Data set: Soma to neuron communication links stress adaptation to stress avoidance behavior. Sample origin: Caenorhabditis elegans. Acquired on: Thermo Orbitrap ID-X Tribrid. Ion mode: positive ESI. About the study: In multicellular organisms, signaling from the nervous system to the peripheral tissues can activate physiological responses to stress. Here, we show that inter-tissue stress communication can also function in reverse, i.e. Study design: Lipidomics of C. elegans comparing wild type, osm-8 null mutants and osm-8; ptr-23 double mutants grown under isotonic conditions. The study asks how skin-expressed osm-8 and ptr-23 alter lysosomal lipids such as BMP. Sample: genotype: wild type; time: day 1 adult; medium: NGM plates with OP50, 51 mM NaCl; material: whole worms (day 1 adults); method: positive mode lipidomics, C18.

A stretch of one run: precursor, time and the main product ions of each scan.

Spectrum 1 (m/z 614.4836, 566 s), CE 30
89.0598 100
113.0511 58
133.0865 63
216.0954 58
477.8821 54

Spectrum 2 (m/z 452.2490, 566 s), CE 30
90.3804 100
98.2594 86
98.6059 82
106.0649 76
136.6212 93
142.3815 81
384.7325 84

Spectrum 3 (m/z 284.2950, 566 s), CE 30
65.8670 33
284.2948 100

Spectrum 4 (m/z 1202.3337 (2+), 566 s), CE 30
184.0733 100
524.3202 16
646.4894 11
704.1458 11
769.5104 9
806.5670 10
829.5568 12
1523.5928 11

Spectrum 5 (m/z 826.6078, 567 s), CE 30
184.0736 100
249.0634 7
524.3165 12

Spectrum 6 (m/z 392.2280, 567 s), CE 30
53.4253 13
149.0234 100
150.0268 39
352.3599 12
387.6343 13

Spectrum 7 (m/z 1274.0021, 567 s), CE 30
134.3786 46
184.0727 100
241.2148 44
353.6487 44
780.6989 50

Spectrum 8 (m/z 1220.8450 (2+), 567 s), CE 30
184.0731 100
185.0784 9
217.6512 5
504.3443 11
517.7137 5
524.3148 7
645.4854 23
646.4908 14
769.4809 15
770.4830 7
806.5685 10
828.5475 23
829.5577 12
1423.9037 5

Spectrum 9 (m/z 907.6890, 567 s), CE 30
116.3417 25
184.0735 100
266.1458 25
609.6801 28

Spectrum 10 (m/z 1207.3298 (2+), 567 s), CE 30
184.0736 100
260.1556 10
423.5261 11
494.0969 11
524.3159 13
645.4827 26
802.5472 12
828.5533 27
1988.6384 13

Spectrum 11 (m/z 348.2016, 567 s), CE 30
76.6649 100
96.3129 85
107.3078 87
140.6124 88
147.3500 78
194.9212 99
289.2917 90

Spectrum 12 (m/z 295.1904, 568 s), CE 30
50.8020 87
114.4107 100
148.5598 90
150.5803 86
253.7759 89

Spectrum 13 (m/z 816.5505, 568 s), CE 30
86.0961 10
146.9819 15
184.0734 100
195.1606 10
231.0127 7
390.7143 7
492.7005 8
528.9099 8
633.4875 15
766.9643 9

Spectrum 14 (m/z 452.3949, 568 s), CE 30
52.4372 90
77.6961 74
81.8348 88
98.6099 75
99.2236 80
103.2584 82
109.6036 100
119.5468 77
309.8636 96
313.3538 83

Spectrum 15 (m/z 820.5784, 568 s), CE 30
86.0965 11
126.9135 10
184.0728 100
185.0755 18

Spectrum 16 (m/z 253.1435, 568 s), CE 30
96.7304 97
231.8873 100

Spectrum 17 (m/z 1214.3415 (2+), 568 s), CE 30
521.2089 80
543.7166 82
1209.0939 88
1296.8177 100
1550.2388 98

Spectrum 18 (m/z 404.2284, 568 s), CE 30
77.7925 96
80.5284 89
90.7717 84
96.0215 85
99.8650 97
214.4281 100
356.4026 92

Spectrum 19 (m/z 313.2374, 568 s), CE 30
121.6755 100
125.1213 93
183.5194 87
306.6395 94

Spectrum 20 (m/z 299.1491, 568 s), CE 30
59.4910 77
77.7559 79
182.1958 100
267.5005 78
296.0126 87

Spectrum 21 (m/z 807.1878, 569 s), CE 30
86.0963 3
184.0734 100
185.0766 4

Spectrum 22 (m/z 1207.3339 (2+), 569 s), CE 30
184.0728 100
210.5715 15
315.7857 11
383.6193 12
645.4913 14
769.4761 15
1042.4031 13

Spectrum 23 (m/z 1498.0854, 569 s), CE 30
184.0735 100
208.9208 10
222.9478 9

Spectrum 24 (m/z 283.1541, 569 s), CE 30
63.4657 96
69.7850 94
71.3108 91
94.3186 93
129.7448 95
132.5659 95
144.3603 94
146.7555 100

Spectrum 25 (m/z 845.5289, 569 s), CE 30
102.2821 13
135.3487 14
162.9557 29
184.0728 100
210.7265 12
786.4531 21

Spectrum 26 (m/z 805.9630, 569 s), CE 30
86.0963 3
184.0734 100

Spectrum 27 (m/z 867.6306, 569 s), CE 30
184.0732 100
254.1033 31
737.2208 30
754.2543 33

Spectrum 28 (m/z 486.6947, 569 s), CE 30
89.9172 79
110.5334 76
322.1970 100

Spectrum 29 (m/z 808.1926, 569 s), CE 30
86.0963 3
184.0734 100
185.0766 15

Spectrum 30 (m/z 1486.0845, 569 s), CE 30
173.2319 15
174.7611 15
184.0735 100
193.6116 18
332.1418 18
675.5494 16

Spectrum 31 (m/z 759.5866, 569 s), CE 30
184.0730 100
185.0768 32
186.0779 19
374.3245 5
408.9892 5
570.5447 6

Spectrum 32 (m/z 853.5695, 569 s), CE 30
111.0190 77
122.8398 100
124.1007 79
130.1157 79
188.2039 76
213.2447 80
417.1157 81
490.9706 76
525.9686 89
560.0594 78
574.0660 81
637.5108 89
777.5782 86
828.9900 90

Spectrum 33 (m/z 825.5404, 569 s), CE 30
109.9144 29
184.0723 62
223.0602 27
504.3500 68
506.8748 30
524.3135 100
696.0263 32
802.4852 30

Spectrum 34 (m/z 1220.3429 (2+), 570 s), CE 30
180.3015 4
184.0731 100
202.4590 3
243.5110 3
504.3488 7
524.3098 9
595.9702 4
645.4831 34
646.4827 10
769.4765 13
770.4786 6
806.5648 12
828.5522 23
829.5486 6

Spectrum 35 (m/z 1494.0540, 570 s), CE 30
162.0148 5
184.0732 100
806.5745 6
895.5990 6

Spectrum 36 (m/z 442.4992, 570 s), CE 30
83.4028 95
97.1015 74
153.2455 84
242.9345 100

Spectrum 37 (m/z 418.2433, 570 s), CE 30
59.9238 81
123.0649 88
126.8724 100
141.8215 85
278.0141 83

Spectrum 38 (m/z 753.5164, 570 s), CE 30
83.4427 76
112.0640 64
127.4066 62
154.7693 66
230.0215 64
585.4887 100

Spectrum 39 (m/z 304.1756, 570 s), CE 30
61.5719 100
65.8858 94
194.3201 95

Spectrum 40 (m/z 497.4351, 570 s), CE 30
55.0810 85
86.8912 91
176.1639 100
244.7768 95
353.9831 90

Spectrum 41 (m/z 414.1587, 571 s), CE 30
56.3316 89
63.7527 86
159.5011 100
307.8343 86

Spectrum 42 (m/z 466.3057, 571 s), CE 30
57.8718 87
66.9795 85
87.3834 84
95.5795 87
170.4761 100
179.5211 83
283.0796 79
325.8629 89

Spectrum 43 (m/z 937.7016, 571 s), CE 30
138.8105 12
141.5720 14
184.0736 100
610.9412 12

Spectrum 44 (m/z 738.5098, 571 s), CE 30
88.6231 44
102.0838 50
111.0670 42
597.4927 100

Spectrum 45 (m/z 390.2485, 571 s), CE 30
54.9227 32
71.0852 36
146.9661 28
149.0235 100
334.8103 32

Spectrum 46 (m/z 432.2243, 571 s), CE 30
71.5267 91
73.5677 73
101.3025 85
128.2720 89
156.3152 86
294.7726 100
297.9881 84

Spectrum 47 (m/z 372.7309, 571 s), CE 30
63.6944 89
139.0700 100
146.8360 85
245.2030 93

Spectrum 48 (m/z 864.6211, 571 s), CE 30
184.0733 100
806.5736 5

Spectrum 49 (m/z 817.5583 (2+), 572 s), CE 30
184.0732 100
504.3486 3
524.3104 7
645.4872 11
646.4908 6
769.4775 6
828.5515 8

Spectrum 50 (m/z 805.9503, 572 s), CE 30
184.0733 100

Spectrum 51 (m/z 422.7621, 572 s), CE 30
142.0567 43
213.2208 47
258.0668 45
341.1782 100
365.0538 39

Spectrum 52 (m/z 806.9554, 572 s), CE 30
86.0963 3
184.0734 100
185.0765 3

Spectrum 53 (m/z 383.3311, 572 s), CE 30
72.5482 33
104.2319 41
153.4027 35
278.3741 42
383.3326 100

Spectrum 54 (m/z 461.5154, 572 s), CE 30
66.4986 91
139.3532 100
154.3166 91
238.8889 100
256.1458 93

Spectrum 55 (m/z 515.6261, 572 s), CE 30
61.8470 81
97.2819 78
229.9624 90
243.7176 93
302.5875 100

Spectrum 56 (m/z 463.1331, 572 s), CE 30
55.5523 97
57.3829 98
80.5572 100

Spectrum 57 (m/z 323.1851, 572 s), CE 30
62.7096 94
133.6891 94
154.2290 100

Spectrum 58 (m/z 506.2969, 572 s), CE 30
76.3500 85
110.1329 80
113.1476 83
150.5419 75
153.2814 75
203.8838 100

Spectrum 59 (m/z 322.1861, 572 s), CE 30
54.0417 92
71.4372 95
78.6464 94
92.0856 99
92.5827 84
172.8324 98
270.4786 100

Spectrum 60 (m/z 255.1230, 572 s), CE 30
55.4678 98
82.2522 97
91.2361 91
137.6939 89
186.7141 94
242.3055 100

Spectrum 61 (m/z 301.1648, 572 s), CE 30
60.6310 88
63.8416 100
94.2091 76
176.2149 70
187.5209 85
282.5820 95

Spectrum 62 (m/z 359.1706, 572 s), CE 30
53.3205 85
65.3971 88
69.3437 98
83.9813 98
112.7970 91
164.3762 100
253.1827 87

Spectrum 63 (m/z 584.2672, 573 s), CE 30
69.3253 98
79.3150 73
90.7133 85
102.3199 80
102.4384 87
222.3906 94
330.9033 100
538.2484 89

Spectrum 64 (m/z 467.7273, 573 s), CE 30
51.0805 84
76.8794 100
149.0793 100
279.3348 98

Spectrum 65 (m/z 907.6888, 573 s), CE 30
119.8386 25
184.0742 100
814.3987 26

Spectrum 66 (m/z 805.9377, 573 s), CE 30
86.0963 3
184.0734 100

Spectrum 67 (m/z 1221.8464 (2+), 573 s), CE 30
184.0732 100
185.0770 7
504.3459 7
524.3139 15
525.3246 8
558.9154 5
645.4840 24
646.4896 24
769.4652 8
770.4786 10
808.5715 7
828.5561 15
829.5546 21
830.5502 9

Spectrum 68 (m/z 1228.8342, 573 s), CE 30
233.9364 26
380.1944 30
504.3462 96
524.3136 100
525.3232 29
623.4789 23
669.1766 32
969.5217 28
1096.7982 30
1127.7579 31

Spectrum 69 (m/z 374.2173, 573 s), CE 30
58.7809 94
59.6732 96
75.4253 95
86.9144 98
92.7167 100
357.3008 96

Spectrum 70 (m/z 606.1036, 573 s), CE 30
65.8824 88
72.7243 88
85.7583 92
154.2174 86
503.3659 100

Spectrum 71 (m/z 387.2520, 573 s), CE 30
56.0378 84
58.3750 100
68.6058 82
102.0583 94
147.0327 80

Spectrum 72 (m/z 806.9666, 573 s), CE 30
86.0963 3
184.0734 100
185.0764 3

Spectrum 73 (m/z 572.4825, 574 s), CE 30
133.8324 84
136.4324 100
177.5023 79
421.8277 92

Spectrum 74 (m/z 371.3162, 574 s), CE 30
50.3617 99
97.9838 99
108.0071 95
181.7681 94
226.7901 100

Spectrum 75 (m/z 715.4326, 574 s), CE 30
94.0633 66
184.0737 100
306.2423 67
462.9140 67

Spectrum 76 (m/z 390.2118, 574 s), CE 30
75.6767 24
87.5033 26
116.2633 23
118.5608 26
149.0237 100
239.3190 23
330.9714 25

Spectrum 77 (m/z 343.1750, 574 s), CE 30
53.5331 88
56.8218 90
87.9599 82
96.1506 74
142.0010 82
159.5368 100

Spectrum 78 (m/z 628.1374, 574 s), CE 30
69.3416 87
72.4851 81
150.4684 82
274.7998 100
508.5096 83
592.4526 81

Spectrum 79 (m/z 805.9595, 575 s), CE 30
184.0734 100

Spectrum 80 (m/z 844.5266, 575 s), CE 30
99.9570 26
162.9561 50
184.0730 100
490.5422 20
547.1262 20
587.6671 20
785.4542 64

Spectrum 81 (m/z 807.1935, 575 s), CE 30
86.0964 3
184.0735 100
185.0766 4

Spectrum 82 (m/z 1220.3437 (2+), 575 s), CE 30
171.8123 8
184.0732 100
185.0770 13
265.0964 10
523.2449 9
524.3098 13
525.3312 10
645.4862 17
646.4911 29
798.9774 10
1817.6372 12

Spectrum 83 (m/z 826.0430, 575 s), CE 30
184.0729 100
222.0764 14
231.0966 12
504.3463 35
524.3152 72
525.3242 23
543.2810 17

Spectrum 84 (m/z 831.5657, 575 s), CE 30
98.8618 3
146.9824 12
184.0735 100
646.4913 8
647.4955 10
648.4953 13
658.8127 3
772.4826 9
831.5708 5

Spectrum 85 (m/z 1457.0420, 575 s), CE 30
184.0733 100
185.0761 7
234.2075 3
301.7108 3
348.1561 3
806.5798 4
807.5797 5

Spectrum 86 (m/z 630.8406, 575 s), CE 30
130.0953 91
131.5224 100
132.6683 82
150.9013 88
165.2531 82
169.1453 89

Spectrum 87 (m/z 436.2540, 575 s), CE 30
82.9281 82
89.0648 100
300.7115 92
329.1471 94

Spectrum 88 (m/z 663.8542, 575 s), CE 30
132.0427 41
142.0546 35
430.2842 43
490.7085 34
495.2663 100
532.1082 32
551.3276 60
607.3923 35
609.4084 33

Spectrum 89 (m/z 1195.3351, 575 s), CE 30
184.0739 100
297.8229 21
389.3363 23
645.4849 39
675.2983 23

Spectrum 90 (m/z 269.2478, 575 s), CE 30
161.9038 88
179.9240 100
193.8819 89
243.2865 89
249.7544 81

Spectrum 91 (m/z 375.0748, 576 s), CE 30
54.4104 98
136.0481 100
